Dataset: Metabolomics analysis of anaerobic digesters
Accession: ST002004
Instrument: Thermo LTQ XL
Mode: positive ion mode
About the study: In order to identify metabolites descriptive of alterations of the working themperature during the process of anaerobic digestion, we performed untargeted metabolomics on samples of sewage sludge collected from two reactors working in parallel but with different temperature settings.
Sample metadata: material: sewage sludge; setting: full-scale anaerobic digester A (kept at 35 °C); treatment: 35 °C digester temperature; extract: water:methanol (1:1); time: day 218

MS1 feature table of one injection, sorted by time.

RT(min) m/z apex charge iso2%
8.96 325.072 3.6e4 - -
8.96 136.940 3.6e4 - -
8.96 268.096 3.1e4 - -
8.96 326.065 2.3e4 - -
8.96 129.102 8.8e3 - -
8.98 171.149 6.1e4 - -
8.98 139.050 2.0e4 - -
8.98 114.091 1.7e4 - -
8.98 193.142 1.0e4 - -
8.98 87.100 8.3e3 - -
8.99 130.159 3.7e5 - -
9.01 237.944 2.4e4 - -
9.02 64.015 3.7e5 - -
9.02 609.843 1.2e4 - -
9.04 158.012 2.7e4 - -
9.04 286.129 1.4e4 - -
9.04 359.228 1.0e4 - -
9.04 213.123 8.8e3 - -
9.05 140.001 1.6e5 - -
9.05 632.359 1.0e4 - -
9.05 165.054 9.5e3 - -
9.07 233.149 8.5e4 1 -
9.07 180.978 4.0e4 - -
9.07 309.098 2.5e4 - -
9.07 288.191 1.4e4 - -
9.07 80.993 9.9e3 - -
9.08 182.081 1.2e5 - -
9.08 196.918 1.4e4 - -
9.08 98.975 1.1e4 - -
9.10 326.067 3.0e4 - -
9.10 99.091 1.0e4 - -
9.11 181.028 1.4e5 - -
9.11 621.393 1.5e4 - -
9.11 643.405 1.3e4 - -
9.11 306.263 8.5e3 - -
9.13 150.058 1.1e5 - -
9.13 286.108 3.7e4 - -
9.13 104.992 3.3e4 - -
9.13 221.095 1.2e4 - -
9.13 133.031 9.2e3 - -
